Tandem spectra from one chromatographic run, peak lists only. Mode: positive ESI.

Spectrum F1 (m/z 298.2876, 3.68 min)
115.071  11, 139.115  8, 173.157  8, 221.115  9, 239.235  16, 240.244  8, 257.247  100, 258.251  21, 259.251  8, 275.259  22

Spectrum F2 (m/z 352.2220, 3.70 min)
128.062  78, 148.992  81, 153.056  81, 154.120  78, 168.983  78, 209.076  78, 225.076  85, 244.061  100, 262.167  78, 299.221  81

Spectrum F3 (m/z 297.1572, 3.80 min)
109.098  15, 127.114  15, 211.075  12, 237.091  10, 239.238  19, 257.247  100, 258.250  21, 275.259  39, 276.266  13, 279.135  15

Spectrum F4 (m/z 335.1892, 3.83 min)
107.087  9, 123.082  10, 137.058  9, 149.058  21, 150.062  14, 216.129  10, 235.164  11, 271.088  10, 333.172  19, 335.186  100

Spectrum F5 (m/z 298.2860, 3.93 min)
97.066  6, 98.103  6, 103.077  15, 109.102  16, 239.237  8, 240.234  7, 257.248  100, 258.251  14, 275.258  28, 276.264  10

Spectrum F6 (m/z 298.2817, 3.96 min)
95.088  13, 109.103  15, 123.118  9, 219.207  11, 239.233  21, 240.236  10, 257.247  100, 258.250  29, 275.260  38, 276.264  10

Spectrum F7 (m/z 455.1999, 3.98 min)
107.085  47, 145.063  43, 183.133  42, 185.094  47, 223.097  49, 245.128  42, 261.104  83, 262.106  42, 285.287  43, 453.215  100

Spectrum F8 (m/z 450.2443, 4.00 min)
99.043  6, 155.071  16, 215.020  5, 245.139  7, 413.258  6, 415.292  5, 433.208  100, 434.207  12, 435.217  7, 448.014  5

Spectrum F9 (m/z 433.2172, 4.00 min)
99.043  23, 111.048  21, 129.053  20, 139.076  23, 155.070  100, 187.102  22, 213.120  25, 217.109  23, 245.137  33, 383.213  20

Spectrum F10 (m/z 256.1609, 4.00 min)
97.102  3, 103.076  3, 105.033  26, 106.039  7, 117.090  4, 139.110  4, 149.136  3, 163.076  100, 164.078  12, 219.211  3

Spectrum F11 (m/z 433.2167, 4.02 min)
155.071  90, 200.158  58, 217.106  60, 218.111  73, 232.140  54, 244.127  56, 379.221  54, 389.185  73, 401.216  100, 413.219  90

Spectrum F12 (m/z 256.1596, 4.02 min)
95.084  5, 101.063  4, 105.035  19, 106.036  5, 150.916  3, 163.076  100, 164.079  15, 219.215  5, 237.231  3, 239.130  6

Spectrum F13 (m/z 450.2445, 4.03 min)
111.045  10, 155.071  10, 173.081  7, 227.134  7, 245.140  6, 413.221  7, 433.206  100, 434.207  30, 435.210  9, 448.247  5

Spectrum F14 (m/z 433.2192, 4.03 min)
111.043  35, 155.067  63, 213.116  52, 217.105  39, 227.128  95, 245.136  100, 315.100  47, 389.173  34, 401.218  57, 413.218  64

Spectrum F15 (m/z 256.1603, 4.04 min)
103.077  5, 105.034  19, 111.118  6, 117.090  9, 123.041  6, 125.092  5, 163.075  100, 164.080  11, 219.215  5, 239.133  5

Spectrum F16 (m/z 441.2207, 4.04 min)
95.088  66, 101.059  63, 199.137  66, 235.103  74, 239.103  80, 244.154  89, 355.169  66, 387.931  66, 439.211  71, 439.230  100

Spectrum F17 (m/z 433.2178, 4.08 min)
155.070  100, 217.108  43, 227.128  48, 233.116  45, 245.138  89, 261.116  43, 383.203  49, 389.178  58, 401.216  45, 413.216  98

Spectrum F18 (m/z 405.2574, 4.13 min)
125.098  11, 171.099  13, 189.114  19, 217.145  29, 227.124  20, 245.138  25, 369.229  18, 370.234  12, 387.238  100, 388.242  23

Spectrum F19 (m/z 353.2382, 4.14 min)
122.107  33, 135.117  31, 151.080  64, 183.093  30, 201.051  30, 205.125  28, 297.178  33, 335.220  38, 351.174  36, 351.211  100

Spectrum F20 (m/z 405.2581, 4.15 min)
171.101  20, 193.121  12, 217.144  31, 227.128  23, 245.136  49, 369.225  17, 370.234  21, 387.237  100, 388.241  27, 403.167  12

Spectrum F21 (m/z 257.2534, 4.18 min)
103.075  20, 105.033  13, 109.102  15, 117.092  16, 125.101  14, 163.076  43, 164.077  13, 187.168  12, 237.216  14, 257.250  100

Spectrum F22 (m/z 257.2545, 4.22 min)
95.086  49, 103.076  100, 105.035  45, 111.114  46, 117.087  70, 121.101  59, 153.131  61, 163.076  67, 213.919  53, 215.196  49

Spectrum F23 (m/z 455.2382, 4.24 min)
147.052  94, 166.093  61, 189.092  92, 193.118  58, 252.168  64, 267.123  100, 269.131  58, 339.239  58, 442.233  64, 453.233  64

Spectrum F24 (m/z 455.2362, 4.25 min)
189.092  100, 211.094  88, 245.143  53, 246.138  77, 309.145  74, 343.048  58, 401.179  70, 411.657  67, 413.266  77, 453.284  63

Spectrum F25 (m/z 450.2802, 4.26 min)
107.085  7, 125.096  11, 155.106  6, 227.127  29, 228.134  11, 245.139  100, 246.144  15, 397.222  21, 415.233  29, 416.241  16

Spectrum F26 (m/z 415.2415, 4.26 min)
91.053  46, 128.084  57, 171.099  100, 189.108  98, 191.118  83, 227.129  89, 234.168  48, 260.207  46, 397.226  57, 413.268  59

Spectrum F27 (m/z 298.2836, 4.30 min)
103.077  5, 117.091  7, 123.116  8, 125.096  9, 220.217  7, 221.233  5, 239.236  26, 257.248  100, 258.250  17, 275.260  21

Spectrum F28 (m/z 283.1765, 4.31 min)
107.049  100, 121.101  8, 131.106  6, 133.063  9, 145.123  6, 147.083  6, 163.151  6, 189.127  16, 201.184  7, 247.242  6

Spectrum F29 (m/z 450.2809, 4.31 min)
171.096  7, 189.113  7, 227.128  75, 228.132  11, 245.139  28, 246.143  14, 397.223  16, 415.233  100, 416.240  16, 433.241  12

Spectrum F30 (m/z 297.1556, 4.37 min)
107.050  32, 133.064  9, 133.105  5, 137.133  7, 165.156  5, 239.236  23, 257.248  100, 258.253  12, 275.258  38, 276.266  11

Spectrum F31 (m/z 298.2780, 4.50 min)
95.085  6, 103.075  5, 113.134  7, 123.118  9, 221.226  6, 239.238  11, 240.238  5, 257.248  100, 258.251  11, 275.259  29

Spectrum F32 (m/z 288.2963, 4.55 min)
95.084  42, 106.087  100, 161.096  33, 202.103  38, 206.194  35, 224.206  38, 229.998  35, 235.164  37, 241.234  35, 286.294  55

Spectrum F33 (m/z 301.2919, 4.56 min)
96.085  6, 107.050  10, 117.068  7, 240.231  100, 241.235  15, 258.253  21, 261.103  6, 277.269  9, 285.275  9, 286.123  6

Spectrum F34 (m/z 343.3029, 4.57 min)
105.034  5, 125.096  3, 148.069  4, 163.076  10, 193.124  5, 240.232  100, 241.234  19, 242.241  4, 268.124  3, 295.235  3

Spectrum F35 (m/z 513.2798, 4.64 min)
121.103  21, 143.016  100, 147.120  21, 161.028  36, 183.103  25, 277.181  25, 329.215  31, 394.166  23, 461.326  35, 498.497  22

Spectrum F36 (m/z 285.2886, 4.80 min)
109.102  69, 113.058  85, 135.115  56, 141.165  62, 153.122  56, 185.151  59, 209.191  100, 244.241  64, 269.170  62, 283.123  59

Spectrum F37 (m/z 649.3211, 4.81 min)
111.041  30, 155.072  100, 173.078  30, 217.103  23, 261.108  33, 337.106  45, 365.144  26, 385.175  20, 596.371  20, 605.271  30

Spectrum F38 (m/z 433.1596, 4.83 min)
151.148  55, 183.025  71, 263.163  69, 287.059  59, 289.066  65, 317.060  80, 345.060  100, 373.051  57, 403.099  65, 431.234  65

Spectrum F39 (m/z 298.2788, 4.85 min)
103.078  7, 125.102  7, 133.103  6, 201.163  6, 239.236  21, 240.240  10, 257.248  100, 258.250  26, 275.256  30, 276.263  9

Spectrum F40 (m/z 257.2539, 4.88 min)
95.088  78, 101.059  65, 103.077  92, 117.091  86, 121.104  69, 131.107  78, 135.119  100, 145.118  80, 177.160  75, 195.170  80

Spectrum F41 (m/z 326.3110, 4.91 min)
91.059  10, 95.082  19, 119.924  10, 123.116  14, 150.133  10, 173.154  10, 267.267  15, 285.278  100, 286.282  24, 303.288  21

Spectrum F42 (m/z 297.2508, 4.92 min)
95.088  7, 103.076  8, 125.097  5, 187.168  8, 235.237  5, 239.238  11, 257.247  100, 258.249  19, 275.257  27, 276.258  7

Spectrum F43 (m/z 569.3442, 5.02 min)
96.091  57, 209.104  55, 283.161  64, 306.205  52, 334.139  55, 389.244  62, 543.143  52, 551.319  52, 553.445  64, 567.349  100

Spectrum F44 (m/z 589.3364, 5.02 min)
213.113  60, 227.127  77, 383.207  53, 397.224  36, 401.219  100, 402.221  31, 415.234  70, 553.301  79, 571.310  74, 572.313  39

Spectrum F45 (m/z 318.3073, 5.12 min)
106.085  13, 149.060  27, 150.064  23, 186.088  14, 263.201  15, 270.279  34, 279.229  18, 282.279  37, 300.290  75, 316.321  100

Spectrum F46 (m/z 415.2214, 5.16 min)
91.053  10, 107.086  11, 119.085  100, 120.088  8, 133.066  8, 135.081  34, 143.085  6, 147.064  8, 281.134  9, 413.265  20

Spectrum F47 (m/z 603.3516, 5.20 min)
153.089  16, 227.127  57, 228.130  15, 245.140  15, 397.222  51, 398.227  20, 415.232  100, 416.233  35, 567.311  50, 585.330  48

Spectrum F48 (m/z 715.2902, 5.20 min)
137.060  25, 145.028  23, 177.055  100, 178.063  14, 189.088  11, 247.061  12, 295.132  15, 327.158  20, 328.157  14, 521.220  18

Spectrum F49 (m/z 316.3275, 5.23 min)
91.059  26, 105.032  37, 125.082  23, 149.061  100, 150.066  23, 157.046  21, 162.875  23, 225.219  22, 231.968  20, 247.133  24

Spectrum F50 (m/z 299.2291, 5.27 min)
163.076  15, 239.235  27, 240.236  12, 243.100  11, 257.248  100, 258.250  35, 275.257  48, 276.263  12, 281.209  14, 283.268  10

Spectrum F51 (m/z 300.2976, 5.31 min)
239.237  16, 252.269  20, 257.246  75, 258.252  16, 259.255  14, 275.256  16, 276.262  27, 282.280  100, 283.282  23, 285.278  24

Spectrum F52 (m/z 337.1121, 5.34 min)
97.102  22, 150.067  20, 171.012  21, 213.024  22, 213.114  27, 246.134  22, 257.258  21, 261.221  22, 289.097  23, 335.217  100

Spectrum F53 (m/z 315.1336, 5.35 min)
103.080  8, 105.033  34, 106.036  8, 106.085  16, 149.060  100, 150.063  19, 186.126  8, 207.171  8, 279.217  10, 300.260  8

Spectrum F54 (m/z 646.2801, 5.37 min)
105.034  11, 149.060  84, 150.063  8, 315.123  23, 316.124  6, 331.189  3, 332.151  8, 333.153  2, 335.218  3, 337.105  100

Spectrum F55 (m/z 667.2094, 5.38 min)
163.118  6, 286.029  5, 353.079  100, 354.082  29, 355.083  20, 357.672  6, 490.256  6, 581.026  6, 646.028  6, 664.466  7

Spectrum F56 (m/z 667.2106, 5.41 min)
155.089  10, 175.108  9, 293.209  9, 353.078  100, 354.082  18, 355.081  21, 371.045  9, 386.163  9, 487.210  11, 665.350  14

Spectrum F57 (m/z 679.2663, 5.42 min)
191.109  9, 223.133  9, 337.102  56, 338.109  9, 339.113  10, 340.111  13, 365.139  100, 366.140  33, 367.240  9, 643.413  10

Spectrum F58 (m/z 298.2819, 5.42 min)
95.084  8, 125.133  12, 137.136  8, 152.039  9, 239.235  24, 257.247  100, 258.254  17, 275.222  10, 275.261  50, 283.057  9

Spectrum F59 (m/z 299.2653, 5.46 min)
95.085  11, 103.075  8, 111.117  10, 123.116  18, 131.105  8, 239.236  25, 257.246  100, 258.251  20, 275.257  45, 284.300  18

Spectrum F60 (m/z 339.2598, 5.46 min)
105.035  7, 125.093  3, 127.985  3, 151.109  6, 153.124  4, 163.074  3, 204.155  3, 303.317  3, 337.103  100, 337.230  5

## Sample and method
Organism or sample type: Homo sapiens
MS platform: maXis
Material: skin swab
Title: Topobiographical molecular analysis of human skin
